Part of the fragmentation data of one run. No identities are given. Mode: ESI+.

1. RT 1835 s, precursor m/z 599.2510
trace [<5%] at m/z 269.171	580.698.
minor [5-20%] at m/z 339.942	543.300.
major [20-50%] at m/z 225.146	313.225.
dominant [>50%] at m/z 582.130.

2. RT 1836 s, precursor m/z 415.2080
trace [<5%] at m/z 279.091	397.277.
minor [5-20%] at m/z 126.996	133.039	171.092	270.256	277.068.
major [20-50%] at m/z 295.078.
dominant [>50%] at m/z 119.061.

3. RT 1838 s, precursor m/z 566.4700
trace [<5%] at m/z 356.204	440.324.
minor [5-20%] at m/z 270.221	271.262	272.257	295.124	316.282	510.369	528.348	530.349	549.435.
dominant [>50%] at m/z 298.259	548.472.

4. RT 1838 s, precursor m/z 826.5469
trace [<5%] at m/z 95.085	203.178.
minor [5-20%] at m/z 102.054	222.012	605.543	627.530.
major [20-50%] at m/z 341.302.
dominant [>50%] at m/z 184.072.

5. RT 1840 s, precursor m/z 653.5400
minor [5-20%] at m/z 171.068	185.038	267.166	342.308	367.273	515.336	517.353	541.272	569.289	636.452.
major [20-50%] at m/z 341.261	369.243	533.322	598.303	625.378	635.553	653.548.
dominant [>50%] at m/z 597.335.

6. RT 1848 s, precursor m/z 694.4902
trace [<5%] at m/z 309.286	582.437	637.517.
minor [5-20%] at m/z 184.029	184.980	337.332	514.572	677.519.
major [20-50%] at m/z 638.399	676.619.
dominant [>50%] at m/z 607.430.

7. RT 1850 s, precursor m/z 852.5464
trace [<5%] at m/z 551.548	579.536	754.729	833.734	835.659.
minor [5-20%] at m/z 577.612.
major [20-50%] at m/z 667.589	834.649.
dominant [>50%] at m/z 184.043	653.565.

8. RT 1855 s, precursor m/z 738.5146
minor [5-20%] at m/z 185.025	186.038	218.028	265.186	321.319	378.229	475.281	603.624	640.542	682.393	721.389	729.469.
major [20-50%] at m/z 364.268	738.523.
dominant [>50%] at m/z 183.987	375.206	597.498	720.517.

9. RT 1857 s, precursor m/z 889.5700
trace [<5%] at m/z 343.342	590.592	605.383	690.644	704.720	854.622	860.569.
minor [5-20%] at m/z 282.995	283.982	285.002	604.405	607.594	627.532	628.653.
major [20-50%] at m/z 505.212	871.607	872.522.
dominant [>50%] at m/z 629.539.

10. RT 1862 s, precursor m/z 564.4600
trace [<5%] at m/z 237.094	239.966	265.108	271.235	298.094	316.277	321.262	332.241	507.418	509.389	528.379	536.546	547.373.
minor [5-20%] at m/z 546.463.
major [20-50%] at m/z 270.260	508.417.
dominant [>50%] at m/z 564.465.

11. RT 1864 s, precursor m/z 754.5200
trace [<5%] at m/z 392.340	698.576.
minor [5-20%] at m/z 186.107	613.492	695.468	736.553	737.455.
major [20-50%] at m/z 185.007.
dominant [>50%] at m/z 184.011.

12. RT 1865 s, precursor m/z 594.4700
trace [<5%] at m/z 106.110	124.999	383.258	506.417	509.406.
minor [5-20%] at m/z 185.076	300.315	321.204	323.210	575.482	576.487.
major [20-50%] at m/z 105.110	184.072	322.207.
dominant [>50%] at m/z 104.106	298.308	299.312.

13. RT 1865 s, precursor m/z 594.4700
minor [5-20%] at m/z 184.008	300.277	312.226	321.283	322.171	340.198	453.404	506.405	509.336	534.501	547.444	585.647.
major [20-50%] at m/z 298.267	538.340	575.522	577.390.
dominant [>50%] at m/z 299.271	576.467.

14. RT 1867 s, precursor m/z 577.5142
trace [<5%] at m/z 123.048	135.102	137.056	149.081	151.089	165.128	221.164	237.184	313.331	341.356	521.406	559.462.
minor [5-20%] at m/z 239.175	247.186	321.249	503.479.
major [20-50%] at m/z 265.229.
dominant [>50%] at m/z 577.518.

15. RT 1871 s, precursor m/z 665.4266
trace [<5%] at m/z 499.358	553.325.
minor [5-20%] at m/z 443.268	591.385.
dominant [>50%] at m/z 609.379	647.446.

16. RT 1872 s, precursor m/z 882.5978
minor [5-20%] at m/z 184.133	600.673	601.606	621.594	623.622	627.690	653.635	683.609	697.721	724.567	779.612	781.512	823.694	865.342.
major [20-50%] at m/z 282.995	795.475.
dominant [>50%] at m/z 622.505	864.505.

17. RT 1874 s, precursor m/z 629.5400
trace [<5%] at m/z 203.099	267.206	270.181	555.483	573.417	611.510.
minor [5-20%] at m/z 271.192	289.194	343.267.
major [20-50%] at m/z 342.270	345.239.
dominant [>50%] at m/z 341.288.

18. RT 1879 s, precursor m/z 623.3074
trace [<5%] at m/z 249.205.
minor [5-20%] at m/z 511.250.
major [20-50%] at m/z 322.002.
dominant [>50%] at m/z 267.219	567.339	606.186.

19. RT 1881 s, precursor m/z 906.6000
minor [5-20%] at m/z 184.064	282.968	577.658	579.483	604.576	650.418	774.703	785.648	850.562	860.446	871.847	877.778	892.088	902.117.
major [20-50%] at m/z 645.568	889.427.
dominant [>50%] at m/z 646.558	888.563.

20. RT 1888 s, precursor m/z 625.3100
trace [<5%] at m/z 323.054	513.338	606.677.
minor [5-20%] at m/z 268.249	269.294	321.992	323.941	341.272	568.345.
major [20-50%] at m/z 267.216	339.255	569.314.
dominant [>50%] at m/z 608.164.

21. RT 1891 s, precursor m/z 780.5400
trace [<5%] at m/z 420.364	509.486	537.341	621.452	622.485	638.498	650.459	721.506	780.535.
minor [5-20%] at m/z 186.049	593.445	639.532	763.495.
major [20-50%] at m/z 185.026	762.549.
dominant [>50%] at m/z 184.028.

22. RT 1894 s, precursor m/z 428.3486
trace [<5%] at m/z 311.314	372.312	409.726.
minor [5-20%] at m/z 243.008	288.233	297.827	340.913	353.739	411.273	428.346.
dominant [>50%] at m/z 299.034	355.034.

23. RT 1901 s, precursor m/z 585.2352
trace [<5%] at m/z 530.005.
minor [5-20%] at m/z 211.133	340.040	473.231.
major [20-50%] at m/z 568.083.
dominant [>50%] at m/z 529.326.

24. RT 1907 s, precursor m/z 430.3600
trace [<5%] at m/z 244.091	298.305	299.311	318.845	320.873	342.001	355.356	374.257.
minor [5-20%] at m/z 300.202	301.102	356.404	412.350	413.218.
major [20-50%] at m/z 357.209.
dominant [>50%] at m/z 311.262.

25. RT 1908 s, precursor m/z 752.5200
trace [<5%] at m/z 361.236	611.611.
minor [5-20%] at m/z 392.275	496.349	497.352	498.377	734.538.
dominant [>50%] at m/z 184.023.

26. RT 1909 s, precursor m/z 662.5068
trace [<5%] at m/z 184.913	550.331	645.469.
minor [5-20%] at m/z 605.372	607.374	644.569.
major [20-50%] at m/z 606.377.
dominant [>50%] at m/z 183.985.

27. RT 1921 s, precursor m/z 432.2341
minor [5-20%] at m/z 184.971	210.948	321.007	331.174	352.270	361.435	414.674.
major [20-50%] at m/z 311.292	313.299.
dominant [>50%] at m/z 98.983	312.295.

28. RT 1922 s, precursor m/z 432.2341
trace [<5%] at m/z 344.016	397.401.
minor [5-20%] at m/z 313.360	320.906	322.913	375.270	376.218	396.302	413.402.
major [20-50%] at m/z 311.280	414.317.
dominant [>50%] at m/z 312.287	415.237.

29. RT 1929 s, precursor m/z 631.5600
trace [<5%] at m/z 349.326.
minor [5-20%] at m/z 265.200	267.214	273.212	291.223	293.296	343.295	345.249	346.246	557.556	576.413	613.392	614.471.
major [20-50%] at m/z 342.271	347.370	575.346.
dominant [>50%] at m/z 341.263	631.558.

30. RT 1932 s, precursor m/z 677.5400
trace [<5%] at m/z 621.498	660.483.
minor [5-20%] at m/z 186.005	659.546.
major [20-50%] at m/z 185.019.
dominant [>50%] at m/z 184.016.

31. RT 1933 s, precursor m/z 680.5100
trace [<5%] at m/z 124.999.
minor [5-20%] at m/z 186.076.
major [20-50%] at m/z 185.076.
dominant [>50%] at m/z 184.072.

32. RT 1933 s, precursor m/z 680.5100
minor [5-20%] at m/z 186.005	624.382.
major [20-50%] at m/z 185.010.
dominant [>50%] at m/z 184.009.

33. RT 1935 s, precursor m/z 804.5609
trace [<5%] at m/z 606.251	786.621.
minor [5-20%] at m/z 619.565.
major [20-50%] at m/z 184.004.
dominant [>50%] at m/z 605.564.

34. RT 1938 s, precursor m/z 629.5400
trace [<5%] at m/z 203.114	267.174	555.511	573.467	611.505.
minor [5-20%] at m/z 271.201	289.187.
major [20-50%] at m/z 342.274	343.274	345.254.
dominant [>50%] at m/z 341.294.

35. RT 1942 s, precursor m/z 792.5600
trace [<5%] at m/z 608.188	651.591	774.596.
minor [5-20%] at m/z 184.047	605.598	606.629.
dominant [>50%] at m/z 607.586.

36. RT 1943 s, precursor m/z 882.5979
trace [<5%] at m/z 286.971	600.571	621.617	697.651	721.674	741.648	794.510	847.334	865.733.
minor [5-20%] at m/z 184.072	282.932	623.525	683.669	720.648	795.577.
major [20-50%] at m/z 622.493	864.835.
dominant [>50%] at m/z 882.588.

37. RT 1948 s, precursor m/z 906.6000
minor [5-20%] at m/z 482.410	598.335	607.551	630.027	645.529	663.915	679.602	684.730	685.604	747.643	805.821	847.679	870.604	895.092.
major [20-50%] at m/z 648.498	889.636.
dominant [>50%] at m/z 646.569	888.622.

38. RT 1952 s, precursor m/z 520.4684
trace [<5%] at m/z 265.206	270.233	464.272	503.298.
minor [5-20%] at m/z 233.141	264.210	502.445.
major [20-50%] at m/z 520.468.
dominant [>50%] at m/z 288.249.

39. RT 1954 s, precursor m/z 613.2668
minor [5-20%] at m/z 339.973.
major [20-50%] at m/z 239.179.
dominant [>50%] at m/z 596.191.

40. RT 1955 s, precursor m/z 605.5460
trace [<5%] at m/z 135.006	137.020	149.031	151.074	163.060	165.135	249.173	266.131	323.284	341.248	549.328	587.453.
minor [5-20%] at m/z 247.161	267.181	321.222	531.522.
major [20-50%] at m/z 265.180.
dominant [>50%] at m/z 605.552.

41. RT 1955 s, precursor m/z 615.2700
trace [<5%] at m/z 340.022.
minor [5-20%] at m/z 240.183	241.169	341.128	342.020	597.589.
major [20-50%] at m/z 239.176.
dominant [>50%] at m/z 598.233.

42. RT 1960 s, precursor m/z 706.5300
trace [<5%] at m/z 650.400.
minor [5-20%] at m/z 186.000	339.967	349.319.
major [20-50%] at m/z 185.005.
dominant [>50%] at m/z 184.018.

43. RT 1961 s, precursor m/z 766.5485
trace [<5%] at m/z 364.282	377.322	406.257	668.514	679.484.
minor [5-20%] at m/z 403.259	581.550	706.480.
major [20-50%] at m/z 748.540	749.496.
dominant [>50%] at m/z 183.993	625.513.

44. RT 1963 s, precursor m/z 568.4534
trace [<5%] at m/z 299.224.
minor [5-20%] at m/z 297.155	511.306	550.464.
major [20-50%] at m/z 512.288.
dominant [>50%] at m/z 298.280.

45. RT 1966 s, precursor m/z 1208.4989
minor [5-20%] at m/z 418.248	454.208	625.407	788.454	903.696	929.665	1172.888	1173.808.
major [20-50%] at m/z 499.282	837.534	897.739	949.934	1163.785	1164.874	1189.865	1191.957.
dominant [>50%] at m/z 749.573	1191.033.

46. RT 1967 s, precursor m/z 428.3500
trace [<5%] at m/z 128.987	204.065	270.949	318.882	410.354.
minor [5-20%] at m/z 186.046	203.048	269.147	288.202	297.167	298.246	299.138	315.195	355.100.
major [20-50%] at m/z 316.222.
dominant [>50%] at m/z 185.089	270.224.

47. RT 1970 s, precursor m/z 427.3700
minor [5-20%] at m/z 129.004	203.113	287.200.
major [20-50%] at m/z 185.091	269.176	297.159.
dominant [>50%] at m/z 315.218.

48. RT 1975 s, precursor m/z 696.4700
trace [<5%] at m/z 678.531.
minor [5-20%] at m/z 262.215	504.464	518.464	679.461.
major [20-50%] at m/z 534.492	640.386.
dominant [>50%] at m/z 516.489.

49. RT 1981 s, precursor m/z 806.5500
trace [<5%] at m/z 606.578	621.561.
minor [5-20%] at m/z 185.008	186.017	607.580	788.634.
dominant [>50%] at m/z 184.017.

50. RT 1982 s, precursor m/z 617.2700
trace [<5%] at m/z 242.284	277.235	279.256	343.919	557.832	571.544.
minor [5-20%] at m/z 239.235	240.178	241.182	342.128	342.985	561.392	573.417	598.644.
major [20-50%] at m/z 341.325	599.628.
dominant [>50%] at m/z 600.252.

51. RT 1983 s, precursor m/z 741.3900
trace [<5%] at m/z 365.287	378.349	617.525	643.504.
minor [5-20%] at m/z 184.009	605.581	678.366	682.548.
major [20-50%] at m/z 600.515	723.685.
dominant [>50%] at m/z 724.383.

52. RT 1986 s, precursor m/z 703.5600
minor [5-20%] at m/z 186.014	685.597.
major [20-50%] at m/z 184.996.
dominant [>50%] at m/z 184.008.

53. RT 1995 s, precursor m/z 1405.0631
trace [<5%] at m/z 702.530	705.485	715.704	885.696.
minor [5-20%] at m/z 718.563.
dominant [>50%] at m/z 701.598	704.525	887.616.

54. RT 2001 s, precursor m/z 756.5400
trace [<5%] at m/z 255.186	615.530.
minor [5-20%] at m/z 186.003.
major [20-50%] at m/z 184.995.
dominant [>50%] at m/z 184.006.

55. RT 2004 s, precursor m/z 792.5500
trace [<5%] at m/z 651.630.
minor [5-20%] at m/z 605.598	606.590	774.589.
major [20-50%] at m/z 184.016.
dominant [>50%] at m/z 607.577.

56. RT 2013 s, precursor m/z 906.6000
minor [5-20%] at m/z 283.013	429.142	526.492	624.669	627.803	628.731	679.528	682.036	753.047	808.611	846.664	847.670	848.621	870.703.
major [20-50%] at m/z 876.322	889.756.
dominant [>50%] at m/z 646.641	888.767.

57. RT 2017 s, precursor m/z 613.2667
trace [<5%] at m/z 557.384	594.876.
minor [5-20%] at m/z 339.983.
major [20-50%] at m/z 239.178.
dominant [>50%] at m/z 596.203.

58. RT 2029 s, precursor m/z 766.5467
trace [<5%] at m/z 184.990	377.320	581.517	583.462	623.501	624.698	668.565	707.563.
minor [5-20%] at m/z 364.254	375.265	403.236	706.507	766.551.
major [20-50%] at m/z 679.473	748.541	749.512.
dominant [>50%] at m/z 184.017	625.533.

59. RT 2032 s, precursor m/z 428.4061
trace [<5%] at m/z 244.250	271.130	340.995	410.387.
dominant [>50%] at m/z 185.113	270.257.

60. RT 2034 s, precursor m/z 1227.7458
minor [5-20%] at m/z 520.582	694.251	732.559	753.361	862.661	900.695	930.235	986.463	1008.696	1047.040	1080.819	1154.809	1192.724.
major [20-50%] at m/z 844.619	1006.723	1042.651.
dominant [>50%] at m/z 1024.738	1209.814.

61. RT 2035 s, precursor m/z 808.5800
trace [<5%] at m/z 621.445	654.653	666.528	678.618	749.618	791.615.
minor [5-20%] at m/z 184.937	537.429	623.605	649.556	650.464	667.554.
major [20-50%] at m/z 482.360.
dominant [>50%] at m/z 184.013	790.608.

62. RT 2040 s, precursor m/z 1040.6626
minor [5-20%] at m/z 536.492	860.670	878.686.
dominant [>50%] at m/z 1022.666.

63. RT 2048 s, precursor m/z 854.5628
trace [<5%] at m/z 184.930	568.333	654.921	670.527	835.742.
minor [5-20%] at m/z 669.650	795.492	837.545.
major [20-50%] at m/z 794.592	836.660.
dominant [>50%] at m/z 184.006	655.601.

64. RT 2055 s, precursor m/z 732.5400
minor [5-20%] at m/z 186.002.
major [20-50%] at m/z 184.985.
dominant [>50%] at m/z 184.013.

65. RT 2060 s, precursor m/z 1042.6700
trace [<5%] at m/z 394.285	593.655	667.709	937.036	1022.804	1037.782.
minor [5-20%] at m/z 537.671	538.429	862.783	880.218	1025.283.
dominant [>50%] at m/z 1024.630.

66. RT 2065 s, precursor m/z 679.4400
trace [<5%] at m/z 455.195	605.369.
minor [5-20%] at m/z 186.076	511.257	549.308	567.319.
major [20-50%] at m/z 185.075.
dominant [>50%] at m/z 184.072.

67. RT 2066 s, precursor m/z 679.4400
trace [<5%] at m/z 186.007	662.529.
minor [5-20%] at m/z 185.015	567.337	595.365.
major [20-50%] at m/z 661.445.
dominant [>50%] at m/z 184.007	623.380.

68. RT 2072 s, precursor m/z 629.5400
trace [<5%] at m/z 203.110	267.216	555.562	573.444	611.467.
minor [5-20%] at m/z 271.176	289.199.
major [20-50%] at m/z 342.268	343.270	345.246.
dominant [>50%] at m/z 341.282.

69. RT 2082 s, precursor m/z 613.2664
minor [5-20%] at m/z 327.332	339.955	557.334.
major [20-50%] at m/z 239.180.
dominant [>50%] at m/z 596.167.

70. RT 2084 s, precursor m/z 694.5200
minor [5-20%] at m/z 186.076.
major [20-50%] at m/z 185.075.
dominant [>50%] at m/z 184.072.

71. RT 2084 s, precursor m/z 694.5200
minor [5-20%] at m/z 186.001	336.180	337.281	638.395	676.499.
major [20-50%] at m/z 184.986.
dominant [>50%] at m/z 184.004.

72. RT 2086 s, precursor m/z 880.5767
trace [<5%] at m/z 184.825	538.612	607.605.
minor [5-20%] at m/z 282.943	579.650	621.572	681.660	695.621	718.594	793.525	820.613	844.748	863.610.
major [20-50%] at m/z 697.665	862.611.
dominant [>50%] at m/z 184.002	556.619	821.541.

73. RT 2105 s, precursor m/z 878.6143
trace [<5%] at m/z 795.129.
minor [5-20%] at m/z 146.980.
major [20-50%] at m/z 695.495.
dominant [>50%] at m/z 184.072.

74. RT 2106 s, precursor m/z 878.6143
trace [<5%] at m/z 184.009	554.580	578.656	820.557	861.656.
minor [5-20%] at m/z 577.623	579.545	605.616	695.594.
major [20-50%] at m/z 536.504.
dominant [>50%] at m/z 819.518	860.625.

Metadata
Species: Homo sapiens
Instrument: LTQ Orbitrap Velos
Preparation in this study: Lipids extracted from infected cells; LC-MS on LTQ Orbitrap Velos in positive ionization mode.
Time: 24 h post-infection
Material: cells
Treatment: icSARS-CoV infection
Strain: 2B4
Method: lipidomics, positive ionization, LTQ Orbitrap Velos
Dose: MOI 5
Dataset: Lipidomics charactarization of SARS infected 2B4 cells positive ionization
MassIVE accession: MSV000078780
